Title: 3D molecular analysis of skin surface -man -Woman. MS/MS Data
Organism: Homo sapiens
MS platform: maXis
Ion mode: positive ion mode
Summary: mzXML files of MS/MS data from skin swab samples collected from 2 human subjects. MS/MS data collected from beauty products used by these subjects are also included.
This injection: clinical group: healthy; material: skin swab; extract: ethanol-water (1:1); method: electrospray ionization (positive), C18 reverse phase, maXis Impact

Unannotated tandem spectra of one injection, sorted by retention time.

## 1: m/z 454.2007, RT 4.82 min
strong (>30%): 119.0818 144.8953 150.9748 186.9959 192.1246 221.9549 251.1290 321.9852 323.1754 341.2544 358.0836 451.2261 451.2688 451.4375

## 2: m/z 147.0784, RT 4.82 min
strong (>30%): 103.9556 105.0142 111.1095 120.1118 123.9623 124.1152 129.1171 132.0704 133.9621
medium (5-30%): 116.0376 128.9521 131.0075 131.9641 141.1473

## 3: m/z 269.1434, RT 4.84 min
strong (>30%): 111.1201 117.9964 137.0615 151.0800 168.9862 183.0927 211.1416 216.1355 223.1344 224.1304 237.1451 250.1934 251.1165 267.1581

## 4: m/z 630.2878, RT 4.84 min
strong (>30%): 245.1982 258.1178 368.9840 535.9296 546.3357 556.3629 562.7742 563.3314 573.2316 609.3464 620.2042 620.3678 627.3662 627.8746

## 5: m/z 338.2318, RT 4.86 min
strong (>30%): 104.9694 113.1366 165.1284 183.0618 184.1660 229.0730 252.1962 272.1270 281.0123 287.0590 291.1870 317.1157 324.7552 336.2159

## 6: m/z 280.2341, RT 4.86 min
strong (>30%): 93.0590 96.0113 153.0924 162.1021 172.1256 181.0870 181.8671 195.1236 221.0370 250.2596 257.9421 262.2489 263.2424 274.0574

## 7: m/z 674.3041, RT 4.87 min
strong (>30%): 109.0989 217.1168 271.2021 353.1382 357.2899 415.1923 419.2039 554.3046 558.3176 640.3372 642.2218 656.3229 671.8866 672.3664

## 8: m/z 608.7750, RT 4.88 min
strong (>30%): 265.1831 299.2766 309.1647 310.2818 311.2852 353.2204 378.2191 407.2508 433.0096 601.8964 605.3063 605.8141 606.3640 606.6854

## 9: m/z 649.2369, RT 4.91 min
strong (>30%): 127.0027 127.0759 153.0578 155.0708 235.1056 241.1487 358.1215 567.9032 605.2646 606.2980 607.2833 616.5771 619.3869 647.3426

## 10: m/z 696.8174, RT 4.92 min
strong (>30%): 154.0022 171.1375 323.2292 541.2081 585.2574 630.3553 636.2595 639.3754 662.3879 679.3604 681.3380 693.9084 694.9233 694.9940

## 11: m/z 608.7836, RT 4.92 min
strong (>30%): 171.1469 188.1598 193.1273 239.0366 261.1897 310.2782 541.0322 568.8283 586.2723 598.3423 605.2523 605.3992 605.8424 606.8371

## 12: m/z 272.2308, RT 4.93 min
strong (>30%): 254.2478 255.2487
medium (5-30%): 108.0622 133.9138 185.0095 185.0884 213.0980 224.2408 225.2431 233.1235 237.1820 251.2396 255.2772 256.2638

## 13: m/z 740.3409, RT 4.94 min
strong (>30%): 178.0578 251.1260 303.1965 403.2249 533.2521 621.0225 664.5563 669.8815 675.8745 707.9118 737.3716 737.9043 737.9437 738.4193

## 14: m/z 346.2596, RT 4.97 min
strong (>30%): 85.0283 85.9482 131.0509 211.0927 226.2204 227.2039 228.2095 235.9914 299.2112 304.1850 317.1300
medium (5-30%): 333.8987

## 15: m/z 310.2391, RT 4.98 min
strong (>30%): 76.0651 150.0692 167.0184 184.9176 189.9274 208.1253 219.1153 222.1153 237.0411 249.0460 250.2628 265.1929 305.8567 308.1579

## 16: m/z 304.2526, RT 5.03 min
strong (>30%): 132.8980 268.2635 286.2730
medium (5-30%): 136.9568 173.9213 185.0556 206.8669 217.2664 219.1772 245.0488 245.1141 249.8506 250.2628 269.2656

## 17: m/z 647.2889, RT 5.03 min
strong (>30%): 225.0491 232.1676 256.9747 277.0966 285.1002 315.1910 346.2059 425.2311 434.1989 483.0579 510.2808 559.1550 621.4940 630.4457

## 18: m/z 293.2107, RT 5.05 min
strong (>30%): 160.1343
medium (5-30%): 76.8725 116.1129 142.1257 147.1198 149.1420 160.0841 177.0212 217.1082 231.1319 232.0404 238.9385 250.1875 274.2191

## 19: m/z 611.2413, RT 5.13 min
strong (>30%): 125.1017 135.0031 201.0414 211.0871 245.1363 311.1451 326.0012 333.1685 338.1633 376.8856 509.3287 554.1038 559.3390 565.9756

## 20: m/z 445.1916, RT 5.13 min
strong (>30%): 143.9797 171.1396 210.9628 229.0311 324.9313 358.9623 362.2158 374.8640 383.9455 393.2028 431.1032 435.2241 436.2668 442.2498

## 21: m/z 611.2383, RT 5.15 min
strong (>30%): 209.0452 227.8673 245.0648 305.1754 366.1655 399.2396 407.2675 416.2032 439.2481 540.1821 554.9382 565.3181 608.3336 609.3681

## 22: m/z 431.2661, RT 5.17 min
strong (>30%): 254.2496
medium (5-30%): 82.0567 203.1377 245.0772 255.2500 298.2716 312.7937 337.1871 349.2009 355.2735 387.7059 389.0589 414.2811 429.2291

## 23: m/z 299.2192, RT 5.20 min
strong (>30%): 102.0664 165.1312 167.9199 194.1660 206.1265 239.2468 240.2569 257.2462 262.2235 280.2586 297.2528
medium (5-30%): 258.9182 262.1559 297.1465

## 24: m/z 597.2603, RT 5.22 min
strong (>30%): 193.0336 205.1620 242.1173 247.0655 253.0379 256.1113 260.2166 340.0835 355.1421 370.1133 533.1839 575.3309 583.3221 595.3373

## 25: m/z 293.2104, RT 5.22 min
strong (>30%): 160.1366
medium (5-30%): 82.9713 98.9880 119.0843 132.1056 140.1117 141.0200 150.0158 161.1435 220.9072 231.0533 257.1409 273.2414 291.1918

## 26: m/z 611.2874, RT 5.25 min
strong (>30%): 127.0837 252.9017 355.2133 440.9469 462.2631 474.3507 486.9061 495.3246 498.8251 592.3615 593.3208 595.3146 608.3735 609.2946

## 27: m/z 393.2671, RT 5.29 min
strong (>30%): 149.0327 186.8766 191.0838 228.8504 259.7737 268.2683 288.0851 290.2397 345.2330 349.3270 350.7082 355.2769 370.0327 386.7047

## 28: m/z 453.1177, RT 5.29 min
strong (>30%): 81.0611 197.0492 224.9686 229.9354 238.8462 323.2260 334.1790 351.0437 351.2637 360.2037 367.2208 393.3210 423.1330 451.2554

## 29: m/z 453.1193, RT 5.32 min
strong (>30%): 177.9571 188.8950 203.2198 260.1812 306.9193 321.1045 321.1437 344.0730 405.6545 419.1799 435.3140 439.9946 442.2306 451.2383

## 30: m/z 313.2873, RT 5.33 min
strong (>30%): 212.0133 213.2581 223.9402 243.0347 251.1768 255.2013 255.8661 256.0014 257.0069 262.2589 268.2665 277.2227 282.1514 311.2715
